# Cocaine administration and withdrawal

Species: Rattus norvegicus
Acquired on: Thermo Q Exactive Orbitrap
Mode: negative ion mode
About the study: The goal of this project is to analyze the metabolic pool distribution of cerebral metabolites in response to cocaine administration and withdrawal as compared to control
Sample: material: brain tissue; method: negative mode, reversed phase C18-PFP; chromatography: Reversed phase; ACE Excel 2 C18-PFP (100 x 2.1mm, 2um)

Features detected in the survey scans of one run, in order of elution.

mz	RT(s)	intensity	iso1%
327.3	322	6.2e6	25
315.3	322	1.1e5	-
653.4	322	7.0e4	-
875.0	322	5.8e4	-
366.6	322	4.9e4	-
890.3	322	4.9e4	-
557.5	322	7.3e5	-
481.3	322	6.6e5	-
630.9	322	4.4e5	37
482.4	322	3.9e5	-
520.9	322	3.6e5	-
630.4	322	2.8e5	-
532.6	322	2.4e5	-
347.3	322	1.1e5	-
760.5	322	1.0e5	-
534.0	322	1.0e5	-
409.3	322	6.9e4	-
687.6	322	4.8e4	-
279.3	323	7.3e7	16
303.2	323	3.2e7	23
558.8	323	7.6e6	38
582.8	323	4.5e6	25
607.0	323	1.9e6	32
558.1	323	1.7e6	-
339.3	323	6.9e5	18
606.3	323	4.9e5	-
629.5	323	2.7e5	-
561.9	323	1.4e5	-
533.0	323	1.1e5	-
362.8	323	7.8e4	-
312.1	323	6.1e4	-
662.4	323	6.1e4	-
646.7	323	6.1e4	-
647.8	323	6.1e4	-
377.2	323	4.6e4	-
625.3	323	4.6e4	-
559.3	323	2.0e6	-
324.9	323	6.7e5	24
638.3	323	2.0e5	-
570.7	323	1.2e5	-
386.9	323	9.0e4	-
547.0	324	7.8e5	33
621.4	324	2.4e5	36
291.3	324	2.1e5	30
496.2	324	1.2e5	-
297.4	324	6.6e4	-
625.0	324	5.0e4	29
683.7	324	4.6e4	-
873.7	324	4.4e4	-
267.3	324	8.7e6	19
608.7	324	8.2e5	28
546.3	324	2.9e5	-
633.1	324	9.5e4	35
329.3	324	2.6e7	23
659.0	324	5.9e5	31
660.9	324	2.1e5	-
534.9	324	1.4e5	55
571.4	324	1.4e5	39
657.6	324	1.3e5	-
875.4	324	1.1e5	-
413.0	324	9.0e4	-
286.5	325	1.6e5	-
483.4	325	7.7e4	21
374.0	325	7.4e4	-
381.1	325	4.4e4	-
522.2	325	1.1e6	39
584.5	325	3.4e5	-
221.3	325	1.7e5	-
634.7	325	1.3e5	-
544.3	325	1.2e5	-
317.2	325	8.2e4	-
341.4	325	6.3e4	27
611.9	325	5.8e4	-
305.3	326	1.1e7	21
351.2	326	1.9e5	-
403.0	326	4.7e4	-
255.2	326	8.7e7	17
510.9	326	1.9e7	33
300.9	326	1.2e6	14
597.3	326	7.2e5	29
610.2	326	1.5e5	-
368.1	326	7.7e4	-
849.7	326	6.2e4	-
887.0	326	6.1e4	-
670.7	326	4.9e4	-
715.6	326	4.5e4	-
863.4	326	4.4e4	-
560.9	327	5.7e5	-
352.3	327	9.8e4	-
657.0	327	8.8e4	-
367.6	327	6.9e4	-
701.7	327	6.8e4	-
353.2	327	5.4e4	-
311.2	327	5.4e4	-
601.1	327	5.1e4	-
473.3	327	3.0e6	29
293.3	327	3.8e5	-
536.8	327	1.6e6	39
587.0	327	2.6e5	26
268.3	327	1.1e5	-
561.3	328	9.4e5	-
267.3	328	3.5e5	-
810.2	328	8.6e4	-
628.2	328	8.6e4	-
889.3	328	8.2e4	-
527.5	328	5.3e4	-
922.3	328	5.1e4	-
940.6	328	4.4e4	-
281.3	328	1.1e8	19
562.9	328	3.0e7	34
562.1	328	5.0e6	-
326.9	328	1.3e6	29
498.3	328	4.1e5	38
585.5	328	3.8e5	-
612.8	328	2.8e5	-
393.9	328	8.8e4	-
325.2	328	6.6e4	-
343.3	328	6.5e4	-
633.3	328	5.7e4	-
616.1	328	4.5e4	-
614.2	328	1.0e5	50
379.1	328	6.3e4	-
627.1	328	5.6e4	-
972.5	328	5.3e4	-
355.2	328	5.2e4	-
640.3	329	5.4e5	20
550.2	329	2.3e5	-
365.0	329	1.3e5	-
669.1	329	5.8e4	-
632.9	329	5.7e4	-
550.9	329	7.8e5	50
685.1	329	5.0e4	-
269.3	330	8.7e6	18
331.3	330	4.9e6	26
875.0	330	1.6e5	-
834.5	330	5.9e4	-
505.5	330	5.8e4	32
248.2	330	2.2e5	-
302.5	330	8.0e4	-
346.4	330	6.3e4	-
850.3	330	4.8e4	-
877.2	330	5.5e4	-
319.3	331	1.6e5	21
307.3	331	2.0e6	21
205.2	331	9.4e5	16
450.3	331	3.8e5	27
315.0	331	1.0e5	-
833.6	331	9.4e4	-
888.3	331	5.5e4	-
832.6	332	6.8e4	-
339.3	332	5.7e4	22
476.2	332	1.7e5	22
877.4	332	9.2e4	-
357.3	332	2.1e5	24
896.9	333	4.5e4	-
295.3	333	1.4e6	20
500.3	334	3.3e5	28
476.3	335	8.1e5	31
635.0	335	8.1e4	-
318.5	335	2.4e7	17
317.7	335	6.7e6	-
637.4	335	9.5e5	25
316.7	335	8.8e5	-
636.5	335	4.5e5	-
364.2	335	2.6e5	24
559.6	335	1.0e5	52
363.3	335	9.5e4	-
897.8	335	4.4e4	-
345.3	335	2.7e5	-
602.0	335	2.3e5	-
315.7	335	1.4e5	-
445.4	335	1.1e5	-
600.7	335	6.1e4	-
334.4	335	5.3e4	27
873.6	335	4.9e4	-
650.4	335	4.9e4	-
353.4	336	2.2e5	36
603.2	336	1.8e5	-
616.0	336	1.2e5	36
759.5	336	5.3e4	-
328.9	336	5.1e5	26
328.4	336	1.1e5	-
381.0	336	6.3e4	38
367.1	336	6.2e4	39
564.7	336	4.9e4	-
395.6	336	4.6e4	-
283.3	337	4.6e7	20
566.9	337	3.9e6	32
672.7	337	6.6e4	-
728.6	337	5.3e4	-
635.6	337	8.6e4	-
923.6	337	5.8e4	44
398.9	337	4.5e4	-
901.4	338	4.6e4	-
714.5	338	7.7e4	-
578.1	338	4.6e4	-
359.4	339	5.9e4	23
309.3	339	1.9e6	22
295.3	340	1.0e5	-
561.7	340	4.9e4	-
478.3	340	4.0e5	27
363.2	340	1.1e5	24
275.3	340	6.8e4	22
874.7	340	5.5e4	-
219.2	340	4.5e4	14
257.3	340	4.4e4	-
554.0	341	1.6e5	33
452.4	341	2.7e5	22
297.4	341	2.7e5	19
568.0	341	1.6e5	27
958.0	344	7.5e4	60
478.4	344	2.5e6	22
297.3	344	3.1e5	22
957.0	344	2.4e5	47
561.8	344	1.1e5	38
979.4	344	7.5e4	51
583.9	344	5.6e4	31
604.1	345	1.2e5	34
618.0	345	1.0e5	41
695.4	346	1.1e5	55
796.2	346	4.5e4	47
604.2	346	4.4e4	-
594.0	347	1.9e5	40
580.1	347	1.8e5	40
389.2	347	7.9e5	24
283.3	347	3.7e5	25
301.3	347	2.5e5	21
406.9	347	1.0e5	26
315.2	347	1.0e5	19
418.6	347	7.7e4	42
407.0	348	9.1e4	30
890.2	348	7.0e4	-
374.6	348	5.7e4	-
877.3	349	5.3e4	-
350.9	350	1.5e5	19
645.6	350	7.4e4	-
646.7	350	6.7e4	-
831.6	350	6.5e4	-
277.2	351	5.5e5	24
365.2	351	2.0e5	24
394.7	351	1.8e5	26
259.2	351	1.5e5	21
874.6	351	7.1e4	-
875.3	351	2.3e5	-
876.3	353	1.2e5	-
889.2	353	1.2e5	-
311.4	353	1.8e6	23
356.9	353	7.5e4	29
400.9	354	8.4e4	22
860.6	354	5.1e4	77
283.3	354	2.6e5	21
370.8	354	2.1e5	19
253.3	355	6.3e5	16
326.9	355	1.7e5	19
596.1	355	4.9e4	-
820.2	355	4.6e4	56
595.6	355	4.4e4	-
337.4	356	6.8e4	26
582.1	356	6.2e4	-
415.2	357	1.7e5	27
556.1	357	1.5e5	31
570.0	357	1.2e5	38
367.4	357	3.6e5	26
480.4	358	4.2e5	32
279.3	358	1.7e5	-
396.7	358	5.4e4	-
965.2	358	2.3e5	38
976.2	359	9.0e4	33
979.2	359	4.9e4	64
896.9	359	4.8e4	70
420.6	359	2.3e5	15
395.5	359	4.7e4	-
391.2	359	8.0e5	24
303.3	359	6.9e5	23
285.2	359	5.9e5	19
377.0	359	2.2e5	28
420.9	359	2.0e5	17
409.1	359	1.2e5	23
317.3	359	1.0e5	24
408.6	359	5.8e4	-
376.2	359	4.9e4	-
582.1	362	3.4e5	27
596.0	362	3.2e5	29
564.6	362	8.4e4	-
888.5	362	6.2e4	-
309.3	362	5.4e4	-
279.3	362	1.7e6	20
396.8	362	7.1e5	15
352.9	362	5.0e5	22
311.4	362	1.8e5	25
659.6	362	1.3e5	52
428.5	362	8.4e4	-
595.4	362	6.2e4	-
648.7	362	5.7e4	63
352.3	362	9.7e4	-
384.9	362	6.0e4	40
657.1	363	4.4e4	-
325.3	364	4.5e4	-
446.5	365	6.9e4	42
403.1	365	5.6e4	-
417.3	366	2.7e5	24
329.3	366	7.6e4	-
533.5	366	8.7e4	44
874.7	366	8.5e4	-
653.3	367	6.3e4	-
897.0	368	4.6e4	-
925.2	369	3.1e5	25
936.2	369	9.3e4	54
947.2	369	4.4e4	41
925.7	370	2.1e5	-
861.4	370	5.2e4	-
759.6	370	4.8e4	64
717.6	371	4.8e4	-
409.4	371	1.5e5	38
305.3	371	7.5e4	22
863.6	372	1.7e5	33
715.7	373	4.6e4	-
862.3	374	5.3e4	-
281.3	375	1.4e5	17
400.9	376	5.1e4	8
